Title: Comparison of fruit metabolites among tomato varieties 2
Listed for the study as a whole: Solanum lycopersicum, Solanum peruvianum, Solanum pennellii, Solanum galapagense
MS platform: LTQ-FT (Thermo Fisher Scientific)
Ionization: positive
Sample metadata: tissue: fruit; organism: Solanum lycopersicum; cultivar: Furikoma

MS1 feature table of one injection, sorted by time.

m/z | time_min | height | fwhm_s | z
810.428 | 0.20 | 4.7e5 | 10 | 2
310.000 | 0.20 | 2.9e5 | 8 | -
610.292 | 0.20 | 2.7e5 | 6 | -
235.182 | 0.20 | 1.6e5 | 10 | 1
311.997 | 0.20 | 9.8e4 | 8 | -
378.038 | 0.20 | 3.8e4 | 16 | -
267.951 | 0.30 | 4.1e4 | 22 | -
310.000 | 0.33 | 2.7e5 | 6 | 1
610.292 | 0.33 | 2.3e5 | 6 | -
311.996 | 0.41 | 8.9e4 | 5 | -
235.181 | 0.59 | 2.1e5 | 10 | -
309.005 | 0.59 | 4.0e4 | 19 | -
376.039 | 0.73 | 3.7e4 | 10 | -
267.951 | 0.81 | 5.4e4 | 32 | -
609.288 | 0.86 | 6.7e5 | 8 | 1
810.430 | 0.86 | 4.2e5 | 8 | 2
308.003 | 0.86 | 2.9e5 | 10 | 1
235.182 | 0.86 | 1.5e5 | 8 | -
311.997 | 0.86 | 8.8e4 | 13 | -
376.042 | 0.86 | 3.9e4 | 9 | -
235.181 | 0.91 | 2.7e5 | 17 | -
818.417 | 0.91 | 7.4e4 | 8 | -
811.401 | 0.91 | 4.7e4 | 33 | -
376.040 | 0.91 | 4.6e4 | 49 | -
609.288 | 0.99 | 5.8e5 | 6 | -
310.000 | 0.99 | 2.4e5 | 6 | 1
235.182 | 0.99 | 1.3e5 | 8 | -
235.181 | 1.15 | 2.1e5 | 8 | -
235.181 | 1.39 | 2.1e5 | 6 | -
235.181 | 1.47 | 2.1e5 | 8 | -
378.037 | 1.47 | 4.6e4 | 19 | -
265.955 | 1.50 | 5.0e4 | 17 | -
267.951 | 1.50 | 4.7e4 | 35 | -
810.382 | 1.52 | 4.1e4 | 8 | -
609.287 | 1.63 | 1.5e6 | 5 | 1
810.929 | 1.63 | 9.9e5 | 5 | -
308.003 | 1.63 | 6.1e5 | 5 | 1
235.181 | 1.63 | 2.5e5 | 13 | 1
311.997 | 1.63 | 1.8e5 | 5 | 1
267.952 | 1.63 | 7.0e4 | 17 | -
376.042 | 1.63 | 5.5e4 | 14 | -
810.449 | 1.63 | 4.0e4 | 6 | 2
378.036 | 1.68 | 4.7e4 | 26 | -
309.998 | 1.71 | 3.3e5 | 19 | 1
610.292 | 1.76 | 2.2e5 | 8 | -
309.999 | 1.89 | 2.4e5 | 10 | -
265.954 | 2.03 | 4.1e4 | 16 | -
267.952 | 2.03 | 3.9e4 | 14 | -
311.997 | 2.06 | 8.1e4 | 6 | -
810.424 | 2.14 | 4.3e5 | 18 | -
378.038 | 2.14 | 4.5e4 | 11 | -
610.291 | 2.16 | 2.4e5 | 19 | -
308.003 | 2.22 | 2.7e5 | 10 | 1
235.182 | 2.22 | 1.4e5 | 6 | -
810.418 | 2.27 | 1.0e6 | 91 | 2
308.001 | 2.27 | 6.3e5 | 90 | 1
235.181 | 2.27 | 2.8e5 | 40 | 1
311.996 | 2.27 | 1.6e5 | 37 | 1
611.290 | 2.27 | 1.0e5 | 240 | 1
818.418 | 2.27 | 8.0e4 | 74 | 2
265.954 | 2.27 | 7.3e4 | 24 | -
267.952 | 2.27 | 6.6e4 | 26 | -
378.036 | 2.27 | 5.4e4 | 26 | 1
553.267 | 2.27 | 4.0e4 | 10 | -
311.997 | 2.30 | 7.8e4 | 10 | 1
267.952 | 2.59 | 4.1e4 | 6 | -
378.036 | 2.70 | 4.3e4 | 19 | -
311.996 | 2.86 | 1.0e5 | 27 | -
265.954 | 2.86 | 4.6e4 | 45 | -
267.952 | 2.86 | 4.2e4 | 14 | -
309.005 | 2.86 | 4.0e4 | 23 | -
311.002 | 2.88 | 3.7e4 | 21 | -
810.381 | 2.94 | 4.0e4 | 21 | -
378.036 | 3.07 | 4.1e4 | 10 | -
609.288 | 3.13 | 6.1e5 | 7 | -
308.003 | 3.13 | 2.6e5 | 11 | -
310.000 | 3.13 | 2.5e5 | 7 | -
311.997 | 3.13 | 8.3e4 | 7 | -
235.181 | 3.21 | 2.1e5 | 24 | -
376.039 | 3.21 | 4.2e4 | 85 | -
311.996 | 3.29 | 7.4e4 | 6 | -
609.288 | 3.47 | 6.4e5 | 6 | 1
810.429 | 3.47 | 4.4e5 | 11 | 2
311.997 | 3.47 | 8.9e4 | 8 | 1
308.001 | 3.50 | 5.2e5 | 66 | 1
235.181 | 3.50 | 2.6e5 | 18 | 1
810.899 | 3.50 | 7.8e4 | 61 | -
265.954 | 3.50 | 6.1e4 | 16 | -
267.951 | 3.50 | 5.5e4 | 32 | -
378.036 | 3.50 | 4.9e4 | 34 | -
310.000 | 3.69 | 2.8e5 | 6 | -
610.292 | 3.69 | 2.6e5 | 6 | -
311.997 | 3.69 | 9.4e4 | 10 | 1
265.956 | 3.69 | 3.8e4 | 11 | -
810.921 | 3.98 | 7.3e5 | 69 | -
311.995 | 3.98 | 1.4e5 | 45 | -
267.952 | 3.98 | 4.8e4 | 8 | -
309.005 | 3.98 | 4.6e4 | 24 | -
1101.716 | 3.98 | 4.3e4 | 16 | 1
311.002 | 3.98 | 4.1e4 | 40 | -
235.181 | 4.01 | 1.7e5 | 11 | 1
235.181 | 4.06 | 2.1e5 | 35 | -
267.952 | 4.08 | 4.4e4 | 21 | -
310.000 | 4.14 | 2.4e5 | 8 | -
265.955 | 4.14 | 3.9e4 | 8 | -
610.291 | 4.17 | 2.4e5 | 6 | -
311.997 | 4.17 | 8.2e4 | 13 | -
235.181 | 4.25 | 2.1e5 | 6 | 1
610.291 | 4.27 | 2.1e5 | 6 | -
309.995 | 4.38 | 4.6e4 | 19 | -
610.291 | 4.51 | 2.5e5 | 13 | -
267.951 | 4.54 | 3.9e4 | 11 | -
308.002 | 4.57 | 3.2e5 | 18 | -
610.287 | 4.57 | 2.7e5 | 32 | -
235.181 | 4.59 | 1.9e5 | 26 | -
1101.700 | 4.62 | 4.9e4 | 8 | 1
308.000 | 4.65 | 2.9e5 | 5 | -
610.274 | 4.65 | 4.5e4 | 11 | -
810.424 | 4.73 | 5.1e5 | 18 | -
610.290 | 4.73 | 2.8e5 | 13 | -
311.997 | 4.73 | 9.5e4 | 11 | -
1101.719 | 4.81 | 3.8e4 | 13 | -
265.955 | 4.86 | 4.3e4 | 40 | -
311.002 | 4.89 | 3.7e4 | 16 | -
609.288 | 4.97 | 6.8e5 | 8 | 1
308.003 | 4.97 | 2.8e5 | 8 | -
310.000 | 4.97 | 2.7e5 | 7 | -
235.182 | 4.97 | 1.5e5 | 10 | 1
311.997 | 4.97 | 8.4e4 | 7 | 1
378.039 | 4.97 | 3.7e4 | 16 | -
810.416 | 5.02 | 4.9e5 | 15 | 2
235.181 | 5.05 | 2.1e5 | 35 | 1
311.996 | 5.07 | 1.2e5 | 41 | 1
818.419 | 5.07 | 6.0e4 | 44 | -
265.954 | 5.07 | 4.9e4 | 34 | -
378.036 | 5.07 | 4.9e4 | 93 | -
235.181 | 5.32 | 2.6e5 | 18 | 1
308.001 | 5.48 | 4.8e5 | 48 | 1
378.037 | 5.48 | 6.1e4 | 25 | -
267.951 | 5.48 | 5.3e4 | 38 | -
810.396 | 5.48 | 5.2e4 | 52 | 2
376.039 | 5.48 | 5.0e4 | 46 | -
1101.708 | 5.48 | 4.7e4 | 51 | -
235.181 | 5.54 | 2.0e5 | 13 | -
609.288 | 5.76 | 7.2e5 | 8 | 1
810.429 | 5.76 | 4.6e5 | 8 | 2
308.003 | 5.76 | 2.8e5 | 10 | 1
311.997 | 5.76 | 9.0e4 | 17 | -
235.181 | 5.82 | 1.8e5 | 10 | -
265.955 | 5.88 | 3.8e4 | 22 | -
235.181 | 5.99 | 1.9e5 | 22 | -
610.291 | 6.01 | 2.4e5 | 7 | -
235.181 | 6.07 | 1.8e5 | 10 | -
649.220 | 6.21 | 5.0e5 | 8 | 1
325.118 | 6.21 | 9.7e4 | 10 | 1
325.112 | 6.24 | 6.3e6 | 10 | 1
487.167 | 6.24 | 1.3e5 | 10 | 1
204.087 | 6.24 | 5.3e4 | 7 | -
148.061 | 6.24 | 4.7e4 | 9 | -
505.177 | 6.27 | 5.6e4 | 12 | -
667.231 | 6.27 | 5.5e4 | 12 | -
361.134 | 6.27 | 4.1e4 | 8 | -
204.087 | 6.33 | 5.0e4 | 12 | -
222.097 | 6.41 | 3.8e4 | 10 | -
235.180 | 6.44 | 1.9e5 | 18 | -
249.206 | 6.44 | 5.1e4 | 34 | -
490.176 | 6.52 | 6.7e4 | 13 | -
458.186 | 6.55 | 2.4e5 | 9 | 1
343.123 | 6.55 | 1.3e5 | 8 | 1
157.097 | 6.55 | 5.6e4 | 9 | -
723.195 | 6.55 | 5.4e4 | 17 | -
523.186 | 6.55 | 4.6e4 | 11 | -
800.303 | 6.55 | 4.0e4 | 8 | -
685.239 | 6.58 | 2.0e5 | 11 | 1
1027.355 | 6.58 | 1.1e5 | 11 | 1
381.079 | 6.58 | 7.8e4 | 18 | -
702.266 | 6.58 | 7.4e4 | 15 | 1
269.087 | 6.58 | 7.2e4 | 11 | -
1369.471 | 6.58 | 4.8e4 | 8 | -
505.176 | 6.58 | 4.4e4 | 13 | -
204.087 | 6.58 | 4.1e4 | 12 | -
360.150 | 6.62 | 1.2e5 | 20 | 1
222.097 | 6.68 | 7.0e4 | 10 | -
138.055 | 6.71 | 5.3e4 | 6 | -
335.063 | 6.74 | 1.5e5 | 6 | -
677.179 | 6.74 | 7.8e4 | 7 | -
335.064 | 6.77 | 1.7e5 | 5 | -
593.191 | 6.77 | 1.1e5 | 9 | 1
222.097 | 6.77 | 5.0e4 | 9 | -
249.206 | 6.95 | 5.2e4 | 20 | -
235.181 | 7.07 | 1.4e5 | 7 | -
249.206 | 7.13 | 5.2e4 | 27 | -
244.093 | 7.18 | 1.5e6 | 4 | 1
325.043 | 7.18 | 1.2e5 | 6 | -
348.070 | 7.20 | 1.0e6 | 6 | -
235.180 | 7.20 | 2.0e5 | 20 | -
256.081 | 7.20 | 1.8e5 | 6 | -
159.113 | 7.31 | 1.1e5 | 7 | -
366.284 | 7.31 | 5.4e4 | 7 | -
235.180 | 7.53 | 2.0e5 | 8 | 1
